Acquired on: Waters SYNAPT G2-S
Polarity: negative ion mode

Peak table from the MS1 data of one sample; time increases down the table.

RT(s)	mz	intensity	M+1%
392	664.208	1.5e3	-
392	513.367	1.4e3	16
392	513.303	1.3e3	-
392	630.332	1.2e3	-
392	513.328	1.1e3	-
392	778.200	1.1e3	36
392	598.264	1.1e3	-
392	624.281	1.0e3	-
392	706.206	5.9e2	-
392	513.212	5.7e2	-
392	1065.534	5.2e2	-
394	494.257	3.8e3	-
394	1075.609	2.8e3	-
394	482.257	1.8e3	-
394	365.232	1.1e3	-
394	343.212	7.3e2	-
395	487.212	5.4e2	-
395	281.248	5.0e2	-
396	634.263	2.1e3	-
396	702.250	2.0e3	-
396	559.293	1.5e3	-
396	1033.544	7.2e2	-
397	309.101	2.5e3	-
397	423.274	1.9e3	-
397	663.336	1.7e3	-
397	242.943	1.5e3	-
397	411.202	9.0e2	-
397	584.266	7.7e2	-
397	520.910	5.6e2	-
397	514.893	5.4e2	-
397	224.938	5.4e2	-
397	719.252	5.2e2	-
397	529.267	4.9e2	-
398	313.118	1.4e3	-
398	333.170	1.3e3	27
398	439.188	1.3e3	-
398	470.156	1.2e3	-
398	531.238	7.7e2	-
398	491.262	6.1e2	42
399	733.329	3.2e3	45
399	384.935	1.0e3	-
399	378.918	9.0e2	-
399	146.961	6.6e2	-
399	381.191	6.4e2	-
399	510.110	5.2e2	-
400	112.986	3.9e3	-
400	248.960	3.3e3	-
400	130.966	1.6e3	-
400	336.109	1.3e3	-
400	379.212	1.2e3	-
400	310.931	1.2e3	-
400	571.311	9.8e2	-
400	389.217	9.1e2	-
400	907.466	8.4e2	-
400	530.262	8.3e2	-
400	351.180	7.8e2	-
400	501.274	7.0e2	-
400	194.905	5.5e2	-
401	487.236	4.4e3	26
401	328.081	2.2e3	-
401	180.973	1.6e3	-
401	509.219	1.3e3	33
401	528.299	1.2e3	-
401	545.278	1.2e3	-
401	163.034	8.3e2	-
401	452.922	8.0e2	-
401	409.188	7.8e2	-
401	509.276	7.5e2	-
401	533.278	7.3e2	-
401	239.090	7.0e2	-
401	301.121	6.8e2	-
401	154.947	6.0e2	-
401	619.273	5.2e2	-
402	367.212	4.1e3	19
402	435.199	1.7e3	-
402	383.164	1.3e3	-
402	524.272	9.0e2	-
402	221.079	8.7e2	-
402	531.261	8.0e2	-
402	387.201	7.5e2	-
402	441.214	5.7e2	-
403	489.321	2.4e3	26
403	526.284	1.9e3	23
403	632.247	1.6e3	-
403	499.273	1.4e3	-
403	527.267	1.0e3	-
403	768.222	6.4e2	-
404	174.956	4.7e3	-
404	562.244	2.0e3	31
404	134.061	1.4e3	-
404	700.234	1.1e3	-
404	534.250	1.0e3	-
404	822.395	6.6e2	-
406	570.310	4.4e3	36
406	492.242	2.8e3	23
406	648.241	2.0e3	41
406	316.947	1.8e3	-
406	629.294	1.6e3	-
406	557.288	1.6e3	-
406	369.228	1.6e3	30
406	716.229	1.3e3	-
406	171.103	1.1e3	-
406	387.238	9.7e2	-
406	638.295	6.1e2	-
406	273.061	6.1e2	-
406	615.279	5.8e2	-
406	437.215	5.7e2	-
406	509.149	5.4e2	-
406	696.306	5.1e2	-
407	201.113	3.7e3	-
407	257.082	3.1e3	-
407	531.297	1.8e3	-
407	693.308	1.4e3	36
407	627.283	6.7e2	-
407	804.573	5.8e2	-
407	677.353	5.4e2	-
408	663.337	4.9e3	40
408	633.408	4.0e3	33
408	316.118	2.6e3	-
408	731.325	1.3e3	-
408	530.279	1.3e3	-
408	587.404	1.2e3	-
408	269.140	1.2e3	-
408	487.306	1.0e3	-
408	546.281	8.3e2	-
409	691.414	4.0e3	-
409	313.119	1.8e3	-
409	649.358	1.4e3	-
409	626.297	1.3e3	-
409	536.265	1.3e3	-
409	1049.539	1.1e3	-
409	1034.548	1.1e3	-
409	599.259	6.5e2	-
410	487.236	2.8e3	31
410	598.238	2.6e3	-
410	644.241	1.9e3	-
410	1113.524	1.3e3	-
410	1083.491	8.5e2	77
410	569.204	5.0e2	-
411	519.325	2.8e3	-
411	1067.527	2.6e3	55
411	291.090	1.9e3	-
413	1187.528	3.2e3	-
413	516.451	1.2e3	-
413	1189.531	1.0e3	-
413	568.201	9.0e2	-
413	645.244	6.1e2	-
414	786.232	3.7e3	30
414	572.242	2.2e3	45
414	252.088	1.4e3	-
414	585.273	1.4e3	22
414	854.221	1.3e3	46
414	712.227	1.2e3	-
414	666.224	1.2e3	-
414	599.245	8.7e2	-
414	780.215	8.5e2	-
414	411.239	7.6e2	-
414	294.601	5.8e2	-
415	472.235	2.9e3	31
415	494.218	1.7e3	-
415	489.321	1.7e3	-
415	524.126	1.6e3	28
415	561.274	1.2e3	-
415	634.262	1.2e3	-
415	285.076	9.3e2	-
417	360.149	1.2e3	-
417	287.611	9.7e2	30
417	337.038	9.6e2	-
417	365.034	7.9e2	-
417	363.178	5.7e2	-
417	557.308	5.5e2	-
418	471.216	2.3e3	-
418	731.325	1.9e3	46
418	494.311	1.7e3	-
418	316.947	1.4e3	-
418	242.943	1.2e3	-
418	643.176	9.8e2	-
418	321.044	8.8e2	-
418	558.310	8.4e2	-
418	562.298	7.1e2	-
418	795.395	6.6e2	-
419	528.299	2.4e3	-
419	397.060	1.9e3	-
419	130.966	1.3e3	-
419	577.304	1.1e3	-
419	702.251	7.7e2	-
419	146.961	5.7e2	-
419	569.273	5.1e2	-
420	515.243	2.8e3	36
420	549.305	1.7e3	-
420	503.299	1.5e3	-
420	329.113	1.1e3	-
420	906.497	1.0e3	-
420	615.280	7.0e2	-
420	421.259	7.0e2	-
420	559.251	5.0e2	-
421	531.298	4.4e3	31
421	573.189	2.9e3	-
421	487.273	2.5e3	37
421	641.176	2.1e3	-
